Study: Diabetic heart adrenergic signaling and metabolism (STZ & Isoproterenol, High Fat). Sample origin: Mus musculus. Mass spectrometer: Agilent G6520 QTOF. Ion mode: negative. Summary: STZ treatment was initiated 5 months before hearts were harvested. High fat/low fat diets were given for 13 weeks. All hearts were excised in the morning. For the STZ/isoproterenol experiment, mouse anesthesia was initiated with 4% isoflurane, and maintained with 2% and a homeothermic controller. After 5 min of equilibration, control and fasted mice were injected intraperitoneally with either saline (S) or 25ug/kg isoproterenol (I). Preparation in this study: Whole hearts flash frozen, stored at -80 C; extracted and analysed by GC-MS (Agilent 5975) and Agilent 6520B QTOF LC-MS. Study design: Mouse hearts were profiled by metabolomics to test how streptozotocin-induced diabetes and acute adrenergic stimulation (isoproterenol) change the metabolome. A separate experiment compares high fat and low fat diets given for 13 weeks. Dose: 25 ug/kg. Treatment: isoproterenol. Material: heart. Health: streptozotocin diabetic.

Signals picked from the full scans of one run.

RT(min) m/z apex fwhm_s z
2.07 480.163 8.4e2 7 -
2.08 473.200 3.7e3 21 -
2.08 168.056 2.8e3 24 -
2.08 123.003 2.0e3 17 -
2.08 278.112 1.8e3 19 -
2.08 359.102 1.6e3 5 -
2.08 345.263 1.6e3 10 -
2.08 146.072 1.4e3 12 -
2.08 312.230 1.3e3 13 -
2.08 308.272 1.3e3 14 -
2.08 314.083 1.3e3 9 -
2.08 323.183 1.0e3 14 -
2.10 311.221 4.5e3 15 1
2.10 311.270 2.2e3 9 -
2.10 265.096 1.9e3 5 -
2.10 574.289 1.2e3 6 -
2.12 287.147 3.3e3 25 -
2.12 213.113 3.1e3 19 -
2.12 134.039 2.8e3 18 -
2.12 507.228 2.3e3 5 -
2.12 660.234 2.1e3 21 1
2.12 122.035 1.8e3 15 -
2.12 479.171 1.4e3 9 -
2.12 366.317 1.1e3 14 -
2.12 794.282 9.7e2 13 -
2.12 601.207 9.6e2 9 -
2.12 125.027 9.2e2 8 -
2.12 616.539 8.5e2 11 -
2.12 845.570 8.4e2 12 -
2.13 599.208 3.3e3 17 -
2.13 551.312 3.3e3 19 -
2.13 269.233 1.7e3 5 -
2.13 606.559 9.2e2 5 -
2.15 699.493 4.5e3 6 -
2.15 285.084 3.8e3 15 -
2.15 304.220 3.4e3 14 -
2.15 371.049 3.2e3 11 1
2.15 473.362 2.4e3 11 -
2.15 149.000 2.4e3 10 -
2.15 531.288 2.0e3 7 -
2.15 477.327 1.4e3 4 -
2.15 179.049 9.4e2 10 -
2.17 263.102 2.5e3 6 -
2.17 445.344 2.2e3 8 -
2.17 240.048 2.0e3 12 -
2.17 624.534 1.2e3 20 -
2.17 91.015 1.0e3 7 -
2.18 898.580 3.1e3 10 1
2.18 108.988 3.0e3 21 -
2.18 821.565 2.5e3 10 -
2.18 438.230 2.5e3 9 -
2.18 832.470 1.9e3 9 -
2.18 800.527 1.9e3 20 1
2.18 786.566 1.7e3 11 -
2.18 743.508 1.3e3 12 -
2.18 835.591 1.3e3 8 -
2.18 818.550 1.1e3 26 -
2.18 560.304 1.1e3 4 -
2.18 804.550 1.0e3 14 -
2.18 289.056 9.4e2 10 -
2.18 748.512 9.2e2 12 -
2.20 365.229 4.4e3 9 1
2.20 844.533 4.0e3 8 -
2.20 753.515 3.7e3 17 1
2.20 772.554 3.5e3 14 1
2.20 302.051 3.1e3 16 -
2.20 778.540 2.4e3 14 1
2.20 870.550 1.9e3 9 -
2.20 880.504 1.8e3 8 -
2.20 819.575 1.8e3 7 -
2.20 717.499 1.7e3 16 -
2.20 513.315 1.6e3 9 -
2.20 509.335 1.6e3 7 -
2.20 913.546 1.5e3 7 -
2.20 423.124 1.3e3 24 -
2.20 269.042 1.3e3 12 -
2.20 449.156 1.3e3 11 -
2.20 770.537 1.1e3 9 -
2.20 599.502 1.0e3 11 -
2.20 746.530 9.0e2 14 -
2.22 652.485 4.6e3 4 -
2.22 421.126 3.3e3 11 -
2.22 589.296 2.4e3 11 1
2.22 882.500 1.5e3 12 -
2.22 756.514 1.3e3 11 -
2.22 1017.186 1.2e3 12 1
2.22 667.466 1.2e3 7 -
2.22 447.305 1.1e3 6 -
2.22 599.303 9.7e2 7 -
2.22 941.169 8.9e2 5 1
2.22 549.286 8.8e2 12 -
2.22 665.474 8.7e2 6 -
2.22 1031.199 8.7e2 9 1
2.23 587.298 4.1e3 9 -
2.23 588.299 2.7e3 9 -
2.23 827.534 1.5e3 11 -
2.23 745.894 1.1e3 15 -
2.23 943.167 1.0e3 7 1
2.25 279.031 2.4e3 16 -
2.25 1121.978 1.6e3 22 1
2.25 689.483 1.5e3 13 -
2.25 1015.187 1.0e3 11 1
2.27 755.513 2.1e3 16 -
2.27 1091.200 1.5e3 12 1
2.27 1089.203 9.4e2 12 1
2.28 983.957 4.1e3 16 -
2.28 841.933 3.7e3 16 1
2.28 991.915 2.1e3 16 1
2.28 661.472 1.8e3 11 -
2.28 1166.213 1.7e3 13 1
2.28 737.310 1.1e3 12 1
2.28 824.942 9.5e2 8 -
2.28 263.098 9.1e2 11 -
2.30 702.572 3.5e3 6 -
2.30 1112.945 2.0e3 19 1
2.30 1163.218 1.5e3 13 -
2.30 1009.969 1.2e3 19 -
2.30 1103.220 1.2e3 13 -
2.30 687.520 1.2e3 5 -
2.30 613.874 1.1e3 20 -
2.30 135.885 1.1e3 10 -
2.30 521.252 1.0e3 17 -
2.32 123.999 2.4e3 11 -
2.32 733.513 2.4e3 12 1
2.32 1123.658 1.6e3 9 -
2.32 1104.218 1.4e3 13 1
2.32 676.546 1.4e3 6 -
2.32 281.031 1.0e3 13 -
2.32 877.915 9.5e2 14 -
2.32 695.483 9.4e2 12 -
2.32 889.929 9.0e2 12 -
2.33 688.567 2.7e3 13 1
2.33 1165.216 2.4e3 13 1
2.33 938.956 1.2e3 18 -
2.33 697.472 1.1e3 20 -
2.33 737.528 1.1e3 12 -
2.33 383.052 9.1e2 5 -
2.35 674.557 3.5e3 13 -
2.35 136.882 3.4e3 9 -
2.35 697.480 1.3e3 9 -
2.35 691.950 1.2e3 20 -
2.35 662.483 1.2e3 4 -
2.35 757.520 1.1e3 14 1
2.35 696.566 1.1e3 10 -
2.35 618.514 1.1e3 6 -
2.35 120.030 1.1e3 35 -
2.35 1161.952 9.9e2 10 -
2.35 523.262 9.7e2 5 -
2.37 321.061 3.6e3 8 -
2.37 1159.950 1.9e3 15 -
2.37 1164.219 1.9e3 13 -
2.37 648.530 1.4e3 8 1
2.37 501.076 1.0e3 6 -
2.38 93.028 4.3e3 9 -
2.38 367.226 3.9e3 5 -
2.38 635.183 2.6e3 15 1
2.38 279.099 1.0e3 12 -
2.38 984.959 9.9e2 13 -
2.38 516.129 8.9e2 8 -
2.40 519.089 2.3e3 7 -
2.40 309.261 2.3e3 14 -
2.40 355.094 2.2e3 9 -
2.40 307.249 2.0e3 8 -
2.40 913.545 1.9e3 15 1
2.40 885.516 1.2e3 20 -
2.40 149.993 1.2e3 8 -
2.42 331.251 2.7e3 6 1
2.42 129.019 2.0e3 12 -
2.42 465.106 1.9e3 8 -
2.42 727.511 1.5e3 8 -
2.42 407.137 1.3e3 9 -
2.42 146.072 1.2e3 5 -
2.42 537.249 9.0e2 11 -
2.43 1062.545 4.4e3 5 1
2.43 1000.532 4.2e3 6 1
2.43 495.205 3.9e3 11 -
2.43 612.303 3.9e3 6 -
2.43 596.276 3.6e3 4 -
2.43 574.293 3.5e3 7 1
2.43 1002.544 3.0e3 5 -
2.43 1014.544 2.7e3 4 1
2.43 224.057 2.4e3 8 -
2.43 1038.548 2.4e3 3 -
2.43 125.026 2.1e3 7 -
2.43 512.219 1.6e3 7 -
2.43 446.177 1.6e3 6 -
2.43 242.067 1.6e3 9 -
2.43 1003.559 1.5e3 4 -
2.43 642.318 1.5e3 8 -
2.43 472.195 1.4e3 4 -
2.43 413.273 1.3e3 5 -
2.43 253.203 1.2e3 4 -
2.43 579.529 9.5e2 8 -
2.43 527.274 8.5e2 8 -
2.45 542.304 4.8e3 6 -
2.45 846.588 4.8e3 96 1
2.45 518.299 3.9e3 8 -
2.45 1073.618 3.9e3 5 -
2.45 1018.577 3.9e3 6 1
2.45 576.304 3.9e3 6 -
